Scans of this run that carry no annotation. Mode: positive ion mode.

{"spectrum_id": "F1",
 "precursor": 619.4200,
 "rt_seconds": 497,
 "peak_mz": [87.051, 99.085, 108.090, 115.078, 117.096, 131.075, 157.110, 175.137, 337.238, 371.267, 389.249, 447.295, 462.285, 477.997, 481.360, 540.009, 558.020, 583.395, 583.896, 584.391, 596.721, 597.392, 616.388, 616.458],
 "relInt": [18, 19, 16, 20, 36, 47, 14, 41, 20, 15, 19, 18, 19, 16, 16, 36, 22, 100, 99, 19, 19, 16, 29, 20]}

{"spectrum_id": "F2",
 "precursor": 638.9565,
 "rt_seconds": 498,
 "peak_mz": [87.048, 99.084, 115.080, 117.058, 117.096, 137.137, 157.125, 175.137, 176.140, 186.127, 233.181, 255.162, 313.162, 331.212, 389.216, 389.250, 390.220, 447.260, 487.323, 505.302, 563.336, 581.384, 612.414, 612.915, 613.433, 621.382, 635.406, 637.390],
 "relInt": [27, 33, 38, 58, 100, 18, 49, 64, 26, 29, 37, 18, 19, 26, 52, 63, 20, 52, 23, 45, 46, 27, 69, 32, 22, 36, 35, 20]}

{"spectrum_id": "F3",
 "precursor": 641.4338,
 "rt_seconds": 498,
 "peak_mz": [81.037, 87.048, 99.085, 108.094, 115.081, 117.058, 117.096, 157.105, 157.127, 175.101, 175.136, 233.178, 291.219, 331.210, 371.239, 389.218, 389.250, 390.218, 447.275, 448.298, 505.305, 506.302, 563.346, 581.387, 612.414, 612.921, 613.414, 621.378],
 "relInt": [22, 21, 19, 17, 17, 37, 100, 29, 18, 26, 58, 34, 22, 31, 19, 58, 44, 25, 28, 18, 45, 17, 28, 16, 76, 37, 19, 38]}

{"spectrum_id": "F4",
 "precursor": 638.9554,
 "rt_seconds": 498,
 "peak_mz": [87.050, 99.085, 115.081, 117.059, 117.095, 157.105, 157.128, 175.102, 175.136, 186.127, 233.177, 255.160, 313.198, 331.180, 331.208, 371.240, 389.220, 389.249, 447.258, 447.292, 505.300, 563.345, 612.416, 612.919, 621.382, 635.411, 635.928, 636.053],
 "relInt": [17, 32, 24, 19, 100, 18, 41, 21, 81, 25, 47, 32, 24, 19, 23, 20, 37, 36, 38, 43, 36, 36, 74, 60, 31, 27, 16, 23]}

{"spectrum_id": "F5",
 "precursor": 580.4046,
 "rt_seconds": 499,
 "peak_mz": [115.080, 117.095, 131.074, 133.094, 157.108, 166.094, 175.138, 255.162, 313.200, 331.207, 371.245, 389.251, 397.232, 403.240, 429.285, 447.296, 461.266, 505.334, 539.307, 563.375, 577.354, 578.682],
 "relInt": [62, 77, 33, 30, 27, 27, 66, 44, 59, 61, 39, 100, 26, 31, 26, 83, 40, 65, 72, 42, 29, 28]}

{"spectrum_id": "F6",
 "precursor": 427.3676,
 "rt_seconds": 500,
 "peak_mz": [137.102, 149.101, 165.095, 166.101, 177.095, 187.116, 189.134, 191.108, 203.109, 205.126, 233.157],
 "relInt": [11, 9, 100, 6, 11, 6, 8, 11, 6, 19, 7]}

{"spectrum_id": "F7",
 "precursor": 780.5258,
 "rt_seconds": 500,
 "peak_mz": [87.049, 99.085, 103.043, 115.081, 117.095, 118.101, 131.075, 133.090, 157.106, 157.127, 175.136, 180.092, 186.128, 233.178, 291.223, 319.137, 331.211, 371.246, 377.182, 389.254, 447.294, 493.261, 505.344, 551.302, 609.341, 667.391, 725.432, 778.499],
 "relInt": [20, 33, 18, 28, 100, 15, 15, 19, 27, 24, 78, 16, 43, 33, 14, 16, 28, 13, 20, 34, 29, 22, 18, 18, 22, 36, 37, 14]}

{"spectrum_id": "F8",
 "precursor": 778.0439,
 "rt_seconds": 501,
 "peak_mz": [87.049, 99.085, 103.043, 108.091, 115.079, 117.095, 133.092, 137.112, 157.108, 157.126, 175.137, 180.090, 233.178, 255.159, 313.198, 319.138, 377.185, 389.248, 435.218, 447.297, 505.336, 609.351, 667.390, 725.429, 774.014, 774.521, 775.020, 775.538],
 "relInt": [24, 31, 24, 19, 29, 100, 12, 14, 35, 23, 54, 25, 33, 12, 14, 16, 16, 20, 16, 18, 13, 18, 12, 20, 41, 76, 34, 15]}

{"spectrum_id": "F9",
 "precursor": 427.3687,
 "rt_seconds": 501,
 "peak_mz": [69.076, 83.090, 107.091, 109.105, 111.121, 119.088, 137.102, 149.100, 151.080, 163.081, 163.116, 164.118, 165.095, 166.100, 175.115, 177.095, 189.130, 190.100, 191.110, 201.133, 203.111, 205.128, 206.133, 219.135, 231.146, 233.157, 301.225, 427.363],
 "relInt": [5, 5, 3, 2, 3, 3, 4, 13, 3, 3, 5, 3, 100, 11, 6, 10, 3, 2, 11, 4, 6, 11, 3, 4, 4, 5, 3, 7]}

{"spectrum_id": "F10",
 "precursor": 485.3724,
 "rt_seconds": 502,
 "peak_mz": [482.376, 483.382],
 "relInt": [14, 100]}

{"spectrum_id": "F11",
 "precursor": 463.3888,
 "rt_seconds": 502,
 "peak_mz": [83.090, 97.108, 109.105, 139.080, 149.099, 150.103, 163.114, 164.120, 165.095, 166.100, 177.094, 189.097, 189.129, 191.109, 199.114, 201.132, 203.109, 203.145, 205.125, 206.129, 217.124, 219.143, 220.145, 231.144, 233.159, 290.224, 427.359, 428.363],
 "relInt": [3, 3, 6, 3, 12, 3, 7, 3, 100, 11, 14, 3, 4, 9, 3, 4, 9, 3, 20, 3, 6, 5, 3, 6, 3, 3, 20, 7]}

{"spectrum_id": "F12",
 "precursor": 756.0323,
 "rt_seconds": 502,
 "peak_mz": [87.049, 99.084, 103.044, 115.080, 117.095, 133.092, 137.110, 157.125, 175.137, 186.129, 233.179, 234.180, 313.198, 331.212, 389.257, 391.193, 447.292, 449.232, 507.278, 565.324, 623.358, 681.413, 682.396, 739.444, 752.003, 752.508, 753.009, 753.503],
 "relInt": [16, 18, 27, 29, 100, 13, 14, 30, 62, 32, 45, 15, 17, 15, 29, 19, 19, 14, 19, 18, 22, 27, 15, 25, 27, 70, 49, 15]}

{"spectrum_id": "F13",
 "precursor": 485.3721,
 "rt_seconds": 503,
 "peak_mz": [482.370, 483.377],
 "relInt": [36, 100]}

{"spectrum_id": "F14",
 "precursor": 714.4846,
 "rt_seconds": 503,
 "peak_mz": [81.037, 87.049, 99.085, 103.043, 108.092, 115.081, 117.095, 157.108, 157.123, 175.138, 186.128, 205.111, 215.150, 233.176, 291.223, 313.200, 331.210, 361.184, 389.253, 419.229, 447.297, 477.270, 505.335, 535.310, 593.349, 651.393, 709.439, 710.436],
 "relInt": [17, 23, 21, 27, 21, 30, 100, 32, 29, 89, 39, 20, 20, 33, 15, 34, 17, 27, 32, 25, 27, 35, 22, 25, 31, 37, 36, 21]}

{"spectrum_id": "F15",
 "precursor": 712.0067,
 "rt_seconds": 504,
 "peak_mz": [99.085, 103.043, 108.091, 115.081, 117.096, 147.069, 157.107, 157.126, 159.139, 175.136, 186.128, 205.109, 233.179, 244.171, 291.223, 313.202, 331.209, 361.186, 371.243, 389.253, 419.226, 447.295, 477.269, 535.319, 593.348, 651.393, 709.440, 710.443],
 "relInt": [35, 40, 27, 29, 100, 31, 33, 48, 17, 86, 27, 18, 68, 19, 29, 33, 17, 23, 22, 56, 36, 27, 36, 28, 33, 46, 49, 23]}

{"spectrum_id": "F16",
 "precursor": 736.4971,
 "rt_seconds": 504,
 "peak_mz": [87.050, 99.085, 103.044, 115.080, 117.095, 157.107, 157.127, 165.087, 175.137, 186.128, 215.150, 233.178, 255.161, 313.200, 331.212, 347.173, 380.244, 389.253, 405.213, 447.295, 463.252, 487.321, 505.339, 521.292, 563.380, 579.340, 637.375, 695.414],
 "relInt": [13, 19, 31, 14, 100, 37, 32, 17, 71, 31, 16, 48, 13, 31, 21, 19, 13, 34, 28, 44, 29, 12, 36, 32, 13, 27, 22, 29]}

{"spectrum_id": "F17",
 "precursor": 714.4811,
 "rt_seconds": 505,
 "peak_mz": [99.085, 103.044, 115.081, 117.096, 147.068, 157.107, 157.126, 175.137, 186.126, 205.112, 233.177, 303.146, 313.202, 331.212, 361.187, 371.242, 389.254, 419.223, 447.293, 477.268, 505.340, 535.308, 563.372, 593.354, 651.392, 652.399, 709.434, 710.434],
 "relInt": [28, 33, 28, 100, 29, 55, 29, 88, 33, 21, 41, 20, 37, 24, 48, 20, 55, 42, 43, 42, 34, 33, 23, 39, 32, 27, 54, 20]}

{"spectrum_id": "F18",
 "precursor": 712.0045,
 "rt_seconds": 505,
 "peak_mz": [87.050, 99.085, 103.043, 108.091, 115.079, 117.096, 147.069, 157.110, 157.127, 175.136, 186.130, 205.112, 233.179, 313.202, 331.213, 361.188, 389.254, 419.228, 447.293, 477.271, 505.338, 535.314, 593.355, 651.397, 652.391, 685.460, 708.480, 709.437],
 "relInt": [23, 37, 46, 31, 27, 100, 23, 25, 48, 78, 21, 25, 58, 32, 20, 32, 31, 50, 34, 32, 32, 26, 22, 41, 20, 23, 37, 54]}

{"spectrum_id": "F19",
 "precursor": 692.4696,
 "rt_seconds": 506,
 "peak_mz": [99.085, 103.044, 108.092, 115.080, 117.095, 157.109, 157.127, 161.085, 175.137, 179.102, 186.127, 233.179, 313.200, 317.159, 331.210, 371.244, 375.203, 389.255, 429.280, 433.241, 447.294, 491.287, 505.329, 549.327, 563.378, 607.367, 663.452, 665.414],
 "relInt": [26, 42, 19, 27, 100, 21, 19, 21, 70, 27, 35, 43, 24, 17, 20, 23, 38, 49, 17, 46, 32, 43, 28, 35, 24, 54, 23, 43]}

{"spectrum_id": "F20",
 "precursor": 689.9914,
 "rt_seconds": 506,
 "peak_mz": [87.049, 99.085, 103.043, 108.092, 115.081, 117.097, 157.107, 157.125, 161.086, 175.136, 186.129, 233.179, 255.162, 291.219, 299.154, 313.201, 331.215, 375.198, 389.254, 433.245, 447.290, 491.284, 505.336, 549.324, 607.365, 663.450, 665.412, 686.460],
 "relInt": [19, 30, 48, 18, 18, 100, 21, 36, 15, 81, 22, 41, 22, 20, 14, 26, 18, 29, 33, 28, 26, 29, 23, 29, 24, 24, 31, 19]}

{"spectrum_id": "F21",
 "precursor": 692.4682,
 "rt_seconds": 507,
 "peak_mz": [99.085, 103.044, 108.090, 115.079, 117.095, 157.108, 157.125, 161.084, 175.137, 186.127, 233.178, 255.161, 313.204, 371.244, 375.202, 389.253, 433.247, 447.296, 491.286, 505.335, 549.330, 550.330, 563.384, 607.366, 608.380, 663.446, 665.412, 666.419],
 "relInt": [37, 58, 20, 27, 100, 39, 32, 25, 87, 35, 35, 17, 25, 20, 45, 51, 42, 31, 46, 21, 25, 19, 20, 43, 18, 18, 41, 20]}

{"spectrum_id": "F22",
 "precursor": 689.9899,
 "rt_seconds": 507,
 "peak_mz": [81.037, 99.086, 103.044, 108.091, 115.080, 117.096, 157.108, 157.127, 161.088, 175.138, 186.129, 219.128, 233.178, 313.200, 331.216, 371.241, 375.200, 389.253, 433.244, 447.296, 491.287, 505.335, 549.328, 563.381, 607.368, 663.455, 665.413, 686.467],
 "relInt": [14, 24, 38, 20, 35, 100, 19, 28, 15, 98, 30, 23, 50, 28, 27, 20, 33, 48, 57, 27, 30, 15, 33, 16, 34, 14, 24, 15]}

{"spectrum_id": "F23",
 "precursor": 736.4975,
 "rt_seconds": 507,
 "peak_mz": [87.050, 99.085, 103.044, 115.082, 117.094, 131.075, 133.091, 157.107, 157.127, 175.136, 186.130, 233.177, 331.209, 351.232, 380.251, 389.254, 438.287, 447.294, 467.307, 505.335, 525.349, 563.378, 609.381, 621.418, 679.455, 695.417, 732.793, 733.486],
 "relInt": [32, 33, 26, 52, 96, 39, 28, 25, 46, 100, 25, 33, 22, 23, 26, 66, 41, 42, 32, 59, 25, 33, 23, 27, 31, 34, 24, 23]}

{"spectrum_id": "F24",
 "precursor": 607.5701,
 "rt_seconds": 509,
 "peak_mz": [95.090, 109.106, 117.095, 121.105, 123.121, 135.120, 137.137, 149.137, 163.152, 175.138, 177.167, 179.184, 189.167, 191.180, 203.183, 205.200, 215.183, 217.199, 229.199, 243.214, 257.229, 259.246, 285.261, 369.354, 370.358, 389.255, 447.293, 606.050],
 "relInt": [7, 12, 10, 8, 7, 7, 7, 13, 10, 10, 8, 6, 19, 7, 12, 9, 7, 9, 9, 8, 12, 8, 16, 100, 28, 7, 10, 7]}

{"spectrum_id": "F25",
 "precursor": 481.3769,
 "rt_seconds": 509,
 "peak_mz": [479.352],
 "relInt": [100]}

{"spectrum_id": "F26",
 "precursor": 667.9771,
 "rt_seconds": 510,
 "peak_mz": [87.049, 99.086, 115.080, 117.058, 117.095, 157.108, 157.125, 175.137, 176.138, 186.128, 215.150, 233.176, 291.218, 313.201, 331.212, 389.214, 389.251, 447.258, 447.292, 505.300, 563.341, 621.374, 621.419, 641.438, 664.766, 665.096, 665.432, 665.761],
 "relInt": [19, 24, 20, 41, 100, 22, 30, 69, 14, 22, 14, 31, 21, 24, 13, 37, 33, 38, 33, 37, 41, 17, 13, 31, 51, 85, 40, 14]}

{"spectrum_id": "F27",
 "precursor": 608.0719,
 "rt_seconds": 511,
 "peak_mz": [95.089, 109.106, 117.095, 123.123, 133.093, 135.120, 149.135, 161.136, 163.153, 175.138, 179.183, 189.165, 205.198, 217.202, 219.214, 233.175, 243.211, 257.230, 285.261, 369.354, 370.358, 389.253, 403.230, 447.294, 505.326, 605.408, 606.053, 606.383],
 "relInt": [14, 16, 31, 12, 10, 18, 29, 9, 16, 18, 13, 13, 10, 12, 10, 10, 12, 11, 14, 100, 37, 14, 10, 22, 10, 15, 25, 20]}

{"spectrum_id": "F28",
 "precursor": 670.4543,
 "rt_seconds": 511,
 "peak_mz": [99.085, 115.081, 117.059, 117.095, 157.107, 157.127, 175.137, 186.113, 186.126, 233.178, 255.160, 313.200, 331.176, 331.211, 371.240, 389.220, 389.254, 447.256, 447.293, 448.258, 505.301, 506.309, 563.341, 564.343, 621.390, 641.438, 641.940, 642.443],
 "relInt": [65, 24, 56, 100, 33, 43, 89, 39, 37, 46, 23, 29, 35, 41, 28, 43, 74, 78, 51, 23, 63, 34, 52, 23, 49, 61, 63, 22]}

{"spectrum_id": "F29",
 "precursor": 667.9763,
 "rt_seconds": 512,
 "peak_mz": [99.084, 115.079, 117.059, 117.095, 157.108, 157.127, 175.100, 175.137, 186.129, 233.176, 291.221, 313.202, 331.213, 389.219, 389.252, 447.260, 447.292, 505.302, 563.339, 564.343, 621.382, 641.438, 641.941, 664.457, 664.762, 665.097, 665.437, 665.771],
 "relInt": [23, 27, 34, 87, 20, 19, 14, 53, 17, 28, 18, 23, 14, 27, 20, 32, 30, 31, 43, 14, 28, 41, 31, 15, 79, 100, 53, 24]}

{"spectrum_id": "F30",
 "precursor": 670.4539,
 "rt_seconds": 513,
 "peak_mz": [81.036, 87.050, 99.085, 115.082, 117.058, 117.096, 157.107, 157.126, 175.101, 175.136, 176.140, 186.128, 233.178, 313.198, 331.178, 331.208, 371.243, 389.218, 389.255, 447.258, 447.294, 448.261, 505.296, 563.340, 621.389, 622.384, 641.442, 641.937],
 "relInt": [16, 27, 20, 19, 48, 100, 32, 20, 18, 40, 17, 15, 27, 29, 20, 21, 26, 50, 60, 50, 49, 17, 50, 48, 46, 15, 50, 27]}

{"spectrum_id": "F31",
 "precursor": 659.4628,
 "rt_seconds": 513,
 "peak_mz": [81.037, 87.050, 99.086, 108.091, 115.080, 117.058, 117.096, 133.090, 144.080, 157.109, 157.126, 175.100, 175.137, 177.116, 233.178, 389.212, 389.250, 390.224, 429.281, 433.274, 447.257, 505.298, 505.336, 563.340, 621.367, 622.387, 656.434, 657.441],
 "relInt": [28, 35, 39, 23, 42, 37, 100, 36, 21, 25, 58, 36, 89, 30, 56, 36, 53, 21, 22, 21, 42, 45, 28, 39, 27, 24, 23, 31]}

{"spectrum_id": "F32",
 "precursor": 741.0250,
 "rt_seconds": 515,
 "peak_mz": [87.049, 99.085, 103.044, 108.091, 115.079, 117.096, 137.110, 147.068, 157.108, 157.126, 175.137, 186.128, 215.150, 233.178, 313.200, 331.212, 361.189, 389.251, 409.267, 419.227, 447.293, 505.334, 535.315, 563.379, 593.350, 651.390, 709.436, 737.501],
 "relInt": [21, 22, 33, 19, 36, 100, 18, 20, 30, 34, 81, 32, 19, 56, 20, 21, 27, 44, 23, 20, 47, 33, 25, 18, 25, 30, 24, 22]}

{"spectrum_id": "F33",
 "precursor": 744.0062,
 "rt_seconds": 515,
 "peak_mz": [99.084, 103.043, 108.090, 115.079, 117.096, 147.070, 157.108, 157.125, 175.137, 186.128, 233.177, 313.202, 331.211, 361.186, 371.238, 389.252, 419.228, 447.296, 477.269, 505.336, 535.307, 563.378, 593.352, 621.420, 651.395, 679.461, 709.435, 710.434],
 "relInt": [31, 25, 21, 22, 100, 20, 52, 44, 77, 36, 46, 30, 28, 19, 21, 46, 40, 52, 35, 44, 27, 29, 45, 26, 34, 25, 36, 21]}

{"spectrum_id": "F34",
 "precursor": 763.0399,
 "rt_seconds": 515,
 "peak_mz": [87.049, 99.085, 103.045, 108.088, 115.080, 117.095, 157.127, 175.136, 186.129, 233.176, 331.209, 347.169, 389.250, 447.293, 463.251, 505.339, 521.296, 579.333, 637.380, 695.422, 696.429, 753.457, 759.014, 759.513, 759.856, 760.018, 760.183, 760.517],
 "relInt": [14, 16, 33, 23, 27, 100, 24, 64, 21, 38, 26, 19, 37, 24, 19, 19, 14, 19, 23, 24, 14, 30, 17, 51, 22, 21, 19, 15]}

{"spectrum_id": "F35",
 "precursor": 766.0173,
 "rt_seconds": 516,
 "peak_mz": [99.085, 103.044, 115.079, 117.095, 157.106, 157.127, 175.137, 186.127, 215.153, 233.178, 244.168, 313.205, 331.213, 347.171, 371.245, 389.250, 405.208, 447.293, 448.293, 463.250, 505.334, 521.301, 579.334, 637.381, 695.412, 696.424, 753.461, 754.466],
 "relInt": [20, 36, 32, 100, 37, 16, 84, 29, 15, 47, 17, 34, 17, 18, 19, 44, 24, 55, 16, 16, 28, 20, 32, 36, 47, 23, 37, 19]}

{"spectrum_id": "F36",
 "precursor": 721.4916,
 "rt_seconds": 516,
 "peak_mz": [81.036, 87.050, 99.086, 103.043, 108.090, 115.080, 117.095, 157.107, 157.125, 161.086, 175.135, 179.102, 186.126, 233.178, 291.218, 313.203, 331.212, 375.201, 389.253, 433.240, 447.294, 491.283, 505.335, 549.328, 563.376, 607.370, 665.410, 692.473],
 "relInt": [22, 18, 30, 29, 19, 25, 100, 25, 24, 19, 80, 19, 32, 53, 19, 21, 19, 33, 64, 32, 44, 41, 26, 41, 19, 46, 38, 20]}

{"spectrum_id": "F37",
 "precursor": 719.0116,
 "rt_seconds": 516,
 "peak_mz": [87.049, 99.084, 103.043, 108.090, 115.081, 117.095, 137.111, 157.107, 157.127, 161.085, 166.132, 175.136, 176.140, 186.128, 233.176, 291.215, 313.201, 331.213, 371.243, 375.202, 389.253, 433.246, 447.293, 491.282, 505.337, 549.325, 607.368, 665.411],
 "relInt": [17, 19, 26, 24, 25, 100, 12, 20, 29, 13, 12, 73, 12, 42, 43, 12, 18, 19, 19, 19, 25, 18, 28, 21, 17, 24, 32, 30]}

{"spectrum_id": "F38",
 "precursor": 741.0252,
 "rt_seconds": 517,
 "peak_mz": [99.086, 103.044, 115.080, 117.095, 157.108, 157.126, 175.137, 186.129, 205.111, 215.147, 233.178, 244.168, 313.199, 331.212, 389.252, 409.269, 419.228, 438.289, 447.291, 477.269, 496.334, 505.336, 535.302, 563.376, 593.352, 651.393, 709.434, 737.499],
 "relInt": [22, 20, 22, 100, 21, 33, 66, 25, 21, 15, 44, 17, 14, 18, 39, 25, 23, 25, 33, 17, 14, 19, 17, 21, 20, 25, 25, 36]}

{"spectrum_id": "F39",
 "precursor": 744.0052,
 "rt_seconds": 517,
 "peak_mz": [87.048, 99.085, 115.080, 117.096, 157.108, 157.126, 175.136, 186.128, 215.147, 233.178, 313.202, 331.209, 361.191, 389.251, 419.226, 438.290, 447.296, 448.293, 477.268, 505.333, 535.310, 563.378, 593.351, 621.418, 651.395, 679.463, 709.436, 737.507],
 "relInt": [20, 44, 45, 100, 48, 46, 87, 33, 25, 31, 25, 23, 28, 55, 25, 20, 70, 19, 30, 39, 34, 30, 36, 28, 54, 22, 38, 28]}

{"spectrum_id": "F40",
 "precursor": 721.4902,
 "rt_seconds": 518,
 "peak_mz": [87.049, 99.085, 103.043, 115.079, 117.095, 157.107, 157.125, 161.084, 175.136, 177.119, 186.127, 233.177, 255.160, 313.200, 331.210, 371.241, 375.199, 389.253, 390.257, 429.287, 433.243, 447.292, 491.282, 505.335, 549.326, 607.369, 665.407, 666.408],
 "relInt": [19, 41, 52, 25, 100, 36, 32, 20, 69, 19, 32, 39, 15, 27, 27, 17, 37, 62, 17, 15, 55, 48, 41, 36, 44, 67, 51, 17]}

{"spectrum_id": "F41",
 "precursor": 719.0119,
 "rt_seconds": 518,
 "peak_mz": [87.048, 99.085, 103.045, 115.079, 117.096, 157.108, 157.127, 161.085, 175.136, 186.126, 219.126, 233.179, 313.204, 331.211, 371.241, 375.201, 389.251, 433.243, 447.295, 491.283, 505.335, 549.328, 563.386, 607.367, 665.410, 666.418, 692.466, 715.482],
 "relInt": [23, 47, 31, 27, 100, 28, 33, 22, 93, 22, 15, 54, 21, 19, 16, 33, 32, 31, 39, 28, 16, 42, 16, 47, 29, 21, 20, 29]}

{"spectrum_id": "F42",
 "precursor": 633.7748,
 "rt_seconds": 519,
 "peak_mz": [87.049, 99.085, 108.091, 117.095, 144.083, 157.125, 175.136, 177.116, 186.130, 233.179, 313.202, 331.209, 371.243, 389.251, 390.222, 390.255, 447.293, 448.295, 505.338, 535.827, 563.375, 564.361, 583.331, 619.402, 621.422, 622.426, 630.745, 631.421],
 "relInt": [16, 25, 19, 100, 18, 23, 76, 18, 21, 35, 31, 35, 28, 96, 22, 20, 98, 26, 78, 20, 42, 19, 26, 18, 40, 17, 21, 19]}

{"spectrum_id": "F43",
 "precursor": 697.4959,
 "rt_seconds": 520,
 "peak_mz": [87.049, 89.064, 99.085, 101.102, 108.091, 115.080, 117.058, 117.095, 133.091, 144.081, 157.126, 166.093, 175.136, 177.116, 186.130, 233.176, 291.221, 313.204, 389.215, 389.250, 429.281, 447.253, 505.301, 505.333, 563.350, 621.384, 670.451, 679.427],
 "relInt": [15, 22, 34, 15, 18, 29, 25, 100, 61, 20, 31, 16, 52, 20, 16, 21, 21, 18, 24, 25, 17, 18, 21, 21, 23, 16, 21, 26]}

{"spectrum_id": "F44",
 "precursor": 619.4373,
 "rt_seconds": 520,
 "peak_mz": [87.050, 89.065, 99.085, 115.079, 117.096, 133.091, 144.081, 157.128, 166.096, 175.138, 177.117, 233.177, 299.145, 313.204, 331.212, 371.245, 389.253, 393.969, 426.251, 447.296, 455.275, 481.266, 484.291, 505.334, 539.304, 540.008, 563.377, 597.351],
 "relInt": [44, 16, 19, 23, 100, 42, 30, 32, 19, 50, 27, 36, 19, 30, 35, 24, 61, 16, 19, 53, 18, 48, 20, 26, 32, 22, 40, 40]}

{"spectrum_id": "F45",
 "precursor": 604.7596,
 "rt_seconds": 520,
 "peak_mz": [89.065, 99.085, 103.045, 108.091, 115.080, 117.096, 133.089, 144.079, 166.096, 175.137, 210.118, 233.179, 255.159, 313.200, 331.212, 369.353, 370.354, 385.348, 389.254, 437.241, 447.294, 491.302, 505.337, 506.337, 520.333, 549.345, 553.323, 563.381],
 "relInt": [40, 35, 22, 27, 23, 100, 65, 24, 24, 80, 23, 37, 23, 38, 24, 69, 21, 32, 61, 23, 61, 26, 30, 26, 27, 24, 28, 33]}

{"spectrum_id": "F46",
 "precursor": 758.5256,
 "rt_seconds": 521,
 "peak_mz": [81.035, 89.065, 99.088, 115.079, 117.095, 133.089, 157.125, 175.135, 177.117, 186.129, 233.180, 255.161, 313.205, 389.254, 391.232, 438.280, 447.294, 449.276, 505.335, 507.320, 545.368, 563.370, 565.357, 621.416, 623.399, 681.445, 739.481, 740.494],
 "relInt": [38, 27, 32, 56, 100, 41, 49, 95, 31, 83, 80, 29, 47, 52, 45, 29, 92, 60, 62, 46, 28, 26, 48, 33, 65, 71, 89, 29]}

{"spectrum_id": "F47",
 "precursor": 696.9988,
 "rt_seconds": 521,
 "peak_mz": [89.065, 99.085, 115.080, 117.060, 117.095, 133.091, 144.082, 157.127, 175.100, 175.138, 177.116, 186.128, 233.178, 255.160, 313.201, 331.175, 331.208, 389.217, 389.254, 447.263, 447.288, 505.305, 563.342, 621.387, 670.461, 670.959, 679.434, 693.459],
 "relInt": [18, 20, 37, 34, 90, 50, 16, 56, 21, 100, 27, 30, 53, 16, 20, 16, 16, 42, 37, 37, 39, 49, 34, 34, 46, 17, 30, 16]}

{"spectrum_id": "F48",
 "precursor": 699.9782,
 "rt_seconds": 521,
 "peak_mz": [81.038, 87.050, 99.084, 115.080, 117.060, 117.096, 133.089, 157.108, 175.137, 186.129, 233.178, 313.199, 331.176, 331.212, 371.243, 389.218, 389.250, 429.285, 447.256, 447.294, 505.300, 505.334, 563.339, 621.389, 670.456, 670.967, 679.430, 680.435],
 "relInt": [23, 21, 35, 26, 33, 100, 23, 61, 71, 38, 49, 24, 23, 43, 28, 47, 65, 19, 53, 59, 48, 37, 48, 49, 47, 25, 47, 20]}

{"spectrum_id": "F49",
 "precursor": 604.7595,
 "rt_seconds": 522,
 "peak_mz": [87.049, 89.066, 99.086, 115.081, 117.095, 133.091, 157.108, 157.126, 166.094, 175.137, 186.130, 233.179, 255.163, 313.203, 331.212, 371.248, 375.228, 389.258, 429.286, 437.236, 447.296, 491.303, 495.277, 505.338, 520.315, 549.349, 553.321, 563.378],
 "relInt": [24, 27, 21, 27, 100, 53, 24, 22, 22, 81, 33, 38, 21, 32, 34, 23, 23, 78, 26, 65, 66, 25, 36, 65, 29, 30, 30, 36]}

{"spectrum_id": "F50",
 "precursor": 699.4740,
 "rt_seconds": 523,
 "peak_mz": [99.085, 115.080, 117.060, 117.096, 157.107, 175.101, 175.136, 186.111, 186.130, 233.179, 273.173, 313.202, 331.212, 389.215, 389.251, 429.283, 447.259, 447.290, 505.304, 505.328, 563.341, 621.383, 622.385, 670.457, 670.959, 671.468, 679.423, 680.426],
 "relInt": [27, 22, 33, 100, 66, 27, 88, 21, 41, 47, 23, 33, 41, 69, 63, 27, 74, 55, 47, 47, 46, 67, 27, 51, 41, 23, 59, 23]}

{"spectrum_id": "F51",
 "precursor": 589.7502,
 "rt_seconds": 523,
 "peak_mz": [89.066, 99.086, 117.096, 133.091, 157.108, 157.127, 175.135, 177.117, 255.159, 313.201, 331.208, 387.235, 389.251, 390.259, 393.211, 411.251, 440.268, 447.296, 448.298, 469.292, 498.309, 498.816, 503.320, 505.331, 509.293, 563.373, 567.337, 568.336],
 "relInt": [23, 43, 100, 39, 34, 49, 84, 41, 35, 48, 42, 27, 73, 23, 59, 25, 31, 67, 27, 40, 28, 27, 21, 61, 24, 42, 37, 22]}

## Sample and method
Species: Mus musculus
Acquired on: impact
Preparation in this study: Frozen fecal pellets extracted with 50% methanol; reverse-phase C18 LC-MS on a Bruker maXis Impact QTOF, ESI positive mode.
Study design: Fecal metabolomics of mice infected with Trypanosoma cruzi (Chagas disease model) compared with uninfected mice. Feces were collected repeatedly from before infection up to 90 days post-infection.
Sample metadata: time: day 24 post-infection; treatment: Trypanosoma cruzi infection (CL+Luc); health: Chagas disease (infected); latitude and longitude as deposited: 32.84 N, 117.26 W; infection phase: post; material: feces; extract: 50% methanol; method: LC-MS C18 positive ESI, maXis Impact
